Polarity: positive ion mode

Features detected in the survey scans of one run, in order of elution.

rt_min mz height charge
12.07 468.385 3.0e1 -
12.07 322.294 2.4e1 1
12.07 352.293 2.1e1 -
12.08 114.016 1.2e1 -
12.08 137.953 6.1e0 -
12.09 459.324 1.4e1 -
12.10 143.959 3.9e1 -
12.10 186.964 3.7e1 -
12.10 101.071 1.4e1 -
12.10 169.985 9.1e0 -
12.10 107.070 7.1e0 -
12.12 241.880 4.0e1 -
12.12 140.947 1.3e1 -
12.13 371.282 2.6e1 -
12.13 128.953 3.0e1 -
12.13 313.906 9.7e0 -
12.13 178.985 9.7e0 -
12.14 165.988 1.5e1 -
12.15 223.989 1.0e1 -
12.16 140.996 2.8e1 -
12.17 184.984 4.6e1 -
12.17 182.978 4.2e1 -
12.17 130.969 2.4e1 -
12.18 415.296 2.3e1 -
12.19 154.988 2.1e1 -
12.19 327.253 1.2e1 -
12.19 101.007 1.0e1 -
12.19 144.980 1.1e1 -
12.20 579.291 4.7e1 -
12.21 597.306 1.8e1 -
12.21 532.380 8.1e0 -
12.22 101.075 1.4e1 -
12.22 101.509 1.2e1 -
12.23 282.915 9.1e0 -
12.24 100.012 1.8e1 -
12.24 182.198 7.1e0 -
12.24 110.521 9.1e0 -
12.24 102.088 7.1e0 -
12.25 241.885 3.5e1 -
12.25 114.014 9.1e0 -
12.25 256.913 8.1e0 -
12.25 489.361 7.1e0 -
12.26 154.993 3.1e1 -
12.28 100.008 1.1e1 -
12.29 182.973 4.4e1 -
12.29 111.979 1.9e1 -
12.30 142.990 1.4e1 -
12.30 184.986 4.9e1 -
12.30 128.951 2.6e1 -
12.30 101.006 1.0e1 -
12.31 113.015 2.9e1 -
12.32 306.882 7.1e0 -
12.34 335.262 1.6e1 -
12.35 313.904 1.0e1 -
12.35 243.884 2.5e1 -
12.35 336.327 7.1e0 -
12.36 143.961 4.6e1 -
12.36 165.985 2.2e1 -
12.37 144.984 1.2e1 -
12.38 100.011 2.1e1 -
12.38 153.980 8.3e0 -
12.39 117.958 2.1e1 -
12.39 137.963 1.5e1 -
12.42 243.887 1.9e1 -
12.43 125.967 1.5e1 -
12.44 101.505 9.1e0 -
12.45 241.883 3.3e1 -
12.45 101.072 1.1e1 -
12.45 394.349 8.1e0 -
12.45 101.007 8.1e0 -
12.46 114.012 9.1e0 -
12.46 102.084 8.1e0 -
12.46 142.989 1.2e1 -
12.46 410.355 7.0e0 -
12.47 112.960 7.7e0 -
12.47 108.021 7.1e0 -
12.49 182.970 4.4e1 -
12.49 245.881 1.4e1 -
12.49 100.958 8.1e0 -
12.50 143.957 4.2e1 -
12.50 165.988 2.2e1 -
12.50 195.988 7.1e0 -
12.51 125.963 1.0e1 -
12.51 468.397 1.0e1 -
12.52 243.878 2.2e1 -
12.52 102.094 1.2e1 -
12.52 184.983 4.2e1 -
12.52 143.961 4.2e1 -
12.53 130.965 2.0e1 -
12.53 163.994 8.1e0 -
12.54 512.414 1.8e1 -
12.54 101.505 1.1e1 -
12.55 185.981 1.1e1 -
12.55 169.979 9.1e0 -
12.55 517.387 8.1e0 -
12.56 110.018 4.9e1 -
12.56 556.430 1.8e1 -
12.56 140.954 1.2e1 -
12.57 101.067 1.3e1 -
12.57 349.289 7.1e0 -
12.57 111.979 1.7e1 -
12.58 149.024 3.5e1 -
12.58 128.952 2.4e1 -
12.58 101.007 1.1e1 -
12.58 258.907 1.0e1 -
12.59 145.956 2.5e1 -
12.59 142.987 1.6e1 -
12.59 284.908 1.2e1 -
12.59 102.090 8.1e0 -
12.60 144.986 1.3e1 -
12.60 182.193 8.1e0 -
12.61 186.974 4.5e1 -
12.61 205.086 1.0e1 -
12.63 115.965 3.4e1 -
12.63 102.130 8.1e0 -
12.63 100.962 7.1e0 -
12.64 165.985 2.6e1 -
12.65 113.015 2.7e1 -
12.65 165.989 1.9e1 -
12.66 158.963 4.9e1 -
12.66 137.965 1.2e1 -
12.68 101.509 1.3e1 -
12.68 110.521 1.2e1 -
12.68 517.378 1.1e1 -
12.68 213.886 7.1e0 -
12.69 137.965 1.2e1 -
12.71 159.972 1.3e1 -
12.71 158.001 1.1e1 -
12.71 102.506 7.1e0 -
12.72 117.957 1.8e1 -
12.72 130.968 1.4e1 -
12.72 101.010 1.2e1 -
12.73 126.971 9.1e0 -
12.73 429.322 2.6e1 -
12.73 161.968 7.1e0 -
12.74 468.375 1.5e1 -
12.75 407.325 1.2e1 -
12.76 242.891 7.8e0 -
12.77 182.982 3.8e1 -
12.77 429.313 3.0e1 -
12.77 100.013 2.0e1 -
12.77 142.988 1.9e1 -
12.78 241.884 3.7e1 -
12.78 169.981 8.1e0 -
12.78 239.886 6.1e0 -
12.79 140.995 3.3e1 -
12.79 100.010 1.9e1 -
12.79 473.342 1.4e1 -
12.80 158.002 8.1e0 -
12.81 185.985 6.8e0 -
12.82 100.013 2.0e1 -
12.82 140.955 1.3e1 -
12.82 149.021 1.2e1 -
12.84 112.518 3.2e1 -
12.84 137.964 1.7e1 -
12.84 130.971 1.6e1 -
12.84 407.332 1.0e1 -
12.84 153.964 9.1e0 -
12.84 244.891 1.0e1 -
12.85 143.958 5.1e1 -
12.86 110.018 4.2e1 -
12.86 145.954 1.8e1 -
12.86 101.068 1.6e1 -
12.86 424.361 1.2e1 -
12.87 363.318 2.3e1 -
12.87 512.395 8.7e0 -
12.87 153.959 8.1e0 -
12.88 429.315 2.7e1 -
12.90 401.272 6.1e0 -
12.90 128.954 2.1e1 -
12.90 125.964 1.4e1 -
12.92 184.986 5.2e1 -
12.93 140.958 1.7e1 -
12.93 101.009 1.1e1 -
12.93 473.350 9.1e0 -
12.94 110.516 1.4e1 -
12.95 158.961 3.6e1 -
12.95 140.996 4.0e1 -
12.95 115.967 3.3e1 -
12.95 491.280 1.7e1 -
12.98 110.020 3.7e1 -
12.98 130.967 1.0e1 -
12.98 113.516 8.1e0 -
12.99 113.017 3.4e1 -
12.99 245.881 1.7e1 -
12.99 169.979 7.8e0 -
13.01 313.908 1.5e1 -
13.01 101.508 1.2e1 -
13.01 159.968 1.2e1 -
13.01 178.988 9.1e0 -
13.01 614.489 7.1e0 -
13.02 158.965 4.7e1 -
13.02 241.889 4.3e1 -
13.02 100.012 2.3e1 -
13.02 125.963 1.1e1 -
13.02 114.017 8.1e0 -
13.03 186.975 3.5e1 -
13.03 145.956 2.8e1 -
13.03 165.985 2.6e1 -
13.04 128.952 1.8e1 -
